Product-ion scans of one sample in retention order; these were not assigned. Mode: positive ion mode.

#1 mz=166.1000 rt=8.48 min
# TALL (over 33%)
166.0975
# MEDIUM (8 to 33%)
124.0863
# SHORT (up to 8%)
125.0700 / 107.0077

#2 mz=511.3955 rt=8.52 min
# TALL (over 33%)
511.3953
# SHORT (up to 8%)
173.1140 / 283.1834 / 184.2154 / 168.0340 / 320.2267 / 85.1000 / 384.0332 / 257.2007 / 173.1431 / 315.1694 / 177.1100 / 324.3188 / 437.2318 / 111.0789 / 465.2597 / 446.7485 / 226.2474 / 509.3405 / 381.1877 / 435.2330 / 469.3723 / 479.2782 / 297.2523 / 264.1980 / 323.1895 / 472.0702 / 505.4224 / 479.7610 / 509.4803 / 506.4213

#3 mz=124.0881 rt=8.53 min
# TALL (over 33%)
124.0871
# MEDIUM (8 to 33%)
124.0385 / 123.0902

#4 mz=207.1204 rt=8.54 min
# TALL (over 33%)
165.1178 / 167.1003 / 191.1464 / 147.0961 / 163.0895 / 164.0424 / 166.1003 / 192.0753

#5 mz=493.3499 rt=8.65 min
# TALL (over 33%)
493.3547
# MEDIUM (8 to 33%)
327.2482
# SHORT (up to 8%)
349.2381 / 221.1097 / 489.8238 / 155.1848 / 364.1563 / 491.3586 / 107.0493 / 110.1104 / 435.2596 / 227.1253 / 439.2477 / 476.4752 / 229.1134 / 365.1367 / 491.3984 / 491.2513 / 415.8056 / 478.1598 / 351.2446 / 491.2899 / 441.2000 / 461.3131 / 478.2888 / 477.5337 / 490.8120

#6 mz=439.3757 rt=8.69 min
# TALL (over 33%)
439.3758
# SHORT (up to 8%)
437.3621 / 168.0433 / 269.0920 / 425.2428 / 195.0968 / 379.2084 / 137.0551 / 323.2439 / 357.1412 / 338.3044 / 219.1669 / 379.1347 / 336.3271 / 193.1620 / 367.1301 / 423.1719 / 434.6981

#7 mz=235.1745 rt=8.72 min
# TALL (over 33%)
86.0967 / 87.0989
# MEDIUM (8 to 33%)
176.0393 / 194.1702

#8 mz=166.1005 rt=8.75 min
# TALL (over 33%)
166.0977
# MEDIUM (8 to 33%)
124.0872
# SHORT (up to 8%)
148.0888 / 150.0697 / 120.0766 / 125.0706 / 126.0937

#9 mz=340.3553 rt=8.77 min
# TALL (over 33%)
340.3527 / 155.1857 / 184.2150 / 211.2415
# MEDIUM (8 to 33%)
99.1198 / 191.1862 / 114.1368 / 152.1075 / 141.1559 / 282.1559 / 113.1385 / 253.1521 / 267.0762 / 183.0667 / 183.2061 / 231.1404
# SHORT (up to 8%)
213.8849

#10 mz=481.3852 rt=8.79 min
# TALL (over 33%)
481.3866
# MEDIUM (8 to 33%)
479.3688
# SHORT (up to 8%)
201.1564 / 399.1281 / 408.3403 / 97.0689 / 162.0932 / 223.0612 / 181.2054 / 283.2988 / 378.2089 / 166.0596 / 179.1110 / 203.1628 / 347.2130 / 361.1897 / 343.2179 / 479.3067 / 315.1520

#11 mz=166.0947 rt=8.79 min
# TALL (over 33%)
166.0979
# MEDIUM (8 to 33%)
125.0725 / 148.0865
# SHORT (up to 8%)
83.0635 / 124.0861 / 107.0632 / 149.0721 / 149.0460

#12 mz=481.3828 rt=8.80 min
# TALL (over 33%)
481.3884
# MEDIUM (8 to 33%)
479.3736
# SHORT (up to 8%)
165.9305 / 230.1411 / 180.1202 / 109.0639 / 313.1443 / 215.1015 / 479.2041 / 265.2566 / 305.2348 / 477.5140 / 269.1333 / 179.1062 / 479.2692 / 353.1980 / 438.1644 / 283.1265 / 463.2982 / 479.8235 / 479.8827 / 271.7648

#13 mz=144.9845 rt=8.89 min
# TALL (over 33%)
121.9698 / 144.9848
# MEDIUM (8 to 33%)
104.0434 / 133.9582 / 129.0358 / 127.1129
# SHORT (up to 8%)
102.0626

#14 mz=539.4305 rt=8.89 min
# TALL (over 33%)
539.4276
# MEDIUM (8 to 33%)
282.2783 / 169.0286 / 537.5313
# SHORT (up to 8%)
537.3310 / 333.2252 / 377.2425 / 378.3422 / 477.2433 / 369.1904 / 537.3843 / 327.1974 / 488.3118 / 438.1498 / 107.0715 / 372.1762 / 341.3448 / 155.1798 / 405.2237 / 437.1812 / 497.2913 / 208.9144 / 421.1814 / 309.1472 / 405.0807 / 411.3627 / 477.4034 / 469.0515 / 469.8059 / 520.3091 / 535.8915

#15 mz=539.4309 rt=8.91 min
# TALL (over 33%)
539.4294
# SHORT (up to 8%)
282.2774 / 537.5330 / 205.0962 / 300.3132 / 395.3094 / 357.2184 / 264.2845 / 193.1503 / 193.1246 / 171.1456 / 476.3090 / 201.1726 / 181.1236 / 407.2293 / 487.2881 / 239.1387 / 257.1179 / 536.6014 / 515.3660 / 503.4615 / 524.4642 / 297.2049 / 277.7675 / 219.0268

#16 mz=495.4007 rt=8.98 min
# TALL (over 33%)
495.4008
# SHORT (up to 8%)
230.8013 / 489.7964 / 375.2140 / 487.8183 / 318.7917 / 273.1297 / 441.2258 / 493.1885 / 190.0137 / 229.8078 / 469.2589 / 446.3741 / 317.8171 / 493.3886 / 453.1917 / 454.3114 / 179.0646

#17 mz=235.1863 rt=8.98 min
# TALL (over 33%)
86.0954
# SHORT (up to 8%)
87.0996 / 191.0114

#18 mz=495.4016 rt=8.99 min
# TALL (over 33%)
495.4001
# SHORT (up to 8%)
190.9037 / 284.8140 / 489.8054 / 189.1652 / 237.1091 / 171.0129 / 254.2497 / 467.1442 / 368.3354 / 413.2662 / 337.0228 / 381.8069 / 264.8310 / 453.3457 / 230.1334 / 242.2812 / 493.1970 / 448.3331 / 493.2731 / 295.1556 / 493.3821 / 285.8246

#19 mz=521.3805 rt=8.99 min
# TALL (over 33%)
521.3882
# MEDIUM (8 to 33%)
519.4007 / 372.7333 / 356.2954 / 263.1618 / 355.2764 / 98.0658 / 327.2540 / 519.2869 / 295.1633
# SHORT (up to 8%)
230.1183 / 449.2901 / 328.2606 / 91.0537 / 175.1133 / 366.1370 / 271.2461 / 477.3965 / 263.1838 / 415.1788 / 190.8999 / 383.1123

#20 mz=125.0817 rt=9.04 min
# TALL (over 33%)
124.0872
# MEDIUM (8 to 33%)
125.0866
# SHORT (up to 8%)
124.0422

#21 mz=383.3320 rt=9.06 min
# TALL (over 33%)
383.3340
# MEDIUM (8 to 33%)
311.2734 / 157.1079 / 135.1202 / 294.1367 / 187.1493 / 309.1430
# SHORT (up to 8%)
188.1454 / 253.1970 / 191.0107

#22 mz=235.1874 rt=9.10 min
# TALL (over 33%)
86.0964
# MEDIUM (8 to 33%)
168.0354 / 87.1060 / 176.1232
# SHORT (up to 8%)
194.1073 / 176.0643

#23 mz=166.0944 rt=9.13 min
# TALL (over 33%)
166.0978
# MEDIUM (8 to 33%)
124.0861
# SHORT (up to 8%)
125.0708 / 83.0591 / 107.0098 / 107.0605

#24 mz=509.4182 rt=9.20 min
# TALL (over 33%)
509.4157
# MEDIUM (8 to 33%)
507.3254
# SHORT (up to 8%)
507.3970 / 277.1864 / 257.1599 / 321.1180 / 169.0331 / 271.1416 / 373.2308 / 169.0791 / 249.1178 / 142.9391 / 363.2177 / 175.1142 / 507.5056 / 367.1974 / 394.1661 / 449.1555 / 475.3360 / 476.4555 / 465.1685 / 507.5649 / 504.9734

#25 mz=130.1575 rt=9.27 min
# TALL (over 33%)
130.1574
# MEDIUM (8 to 33%)
86.9388

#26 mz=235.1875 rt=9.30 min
# TALL (over 33%)
86.0963
# MEDIUM (8 to 33%)
112.0884 / 87.0988

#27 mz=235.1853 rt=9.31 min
# TALL (over 33%)
86.0969
# MEDIUM (8 to 33%)
121.1041 / 162.0662 / 169.0322 / 124.0846 / 166.0889 / 195.0796

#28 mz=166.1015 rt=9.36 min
# TALL (over 33%)
166.0984
# MEDIUM (8 to 33%)
124.0873
# SHORT (up to 8%)
125.0706 / 121.1010 / 148.0929 / 122.0761 / 126.0737

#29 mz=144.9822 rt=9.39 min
# TALL (over 33%)
144.9838 / 121.9654
# MEDIUM (8 to 33%)
104.0456 / 122.9628
# SHORT (up to 8%)
123.9705 / 122.0191

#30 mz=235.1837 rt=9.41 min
# TALL (over 33%)
235.1811
# MEDIUM (8 to 33%)
86.0958
# SHORT (up to 8%)
87.1018 / 190.0228

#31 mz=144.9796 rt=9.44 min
# TALL (over 33%)
121.9674 / 144.9801
# MEDIUM (8 to 33%)
123.9739 / 104.0491 / 131.9628
# SHORT (up to 8%)
85.0367 / 103.9526

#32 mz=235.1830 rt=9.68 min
# TALL (over 33%)
235.1808
# MEDIUM (8 to 33%)
86.0963
# SHORT (up to 8%)
231.9743 / 217.0930

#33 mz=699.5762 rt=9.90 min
# TALL (over 33%)
699.5733
# SHORT (up to 8%)
99.0827 / 265.1509 / 175.1296 / 183.1087 / 301.0410 / 305.2518 / 644.5551 / 428.4070 / 451.2298 / 423.2957 / 234.0163 / 184.8836 / 371.2290 / 579.8768 / 628.5009 / 480.2785 / 631.5479 / 685.4599 / 298.2816 / 405.0148 / 440.2859 / 467.1457 / 669.3927 / 695.4822 / 312.3240 / 643.4457 / 697.5642 / 514.8738 / 683.0152 / 697.0187 / 697.4368 / 334.1770 / 697.5218 / 233.1704 / 563.4568

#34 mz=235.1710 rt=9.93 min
# TALL (over 33%)
86.0955 / 190.0200
# MEDIUM (8 to 33%)
152.0089 / 183.0872 / 105.0028 / 176.0689 / 87.1018 / 168.0352 / 148.0114 / 191.0201
# SHORT (up to 8%)
107.9651

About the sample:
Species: Homo sapiens
Mass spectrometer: maXis
Preparation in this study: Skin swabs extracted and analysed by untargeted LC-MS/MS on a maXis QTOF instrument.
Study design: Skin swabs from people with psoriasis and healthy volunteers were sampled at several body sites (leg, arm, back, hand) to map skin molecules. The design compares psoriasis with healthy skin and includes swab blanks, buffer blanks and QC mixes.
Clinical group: healthy
Material: skin swab
Title: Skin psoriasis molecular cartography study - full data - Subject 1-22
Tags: Skin, Psoriasis
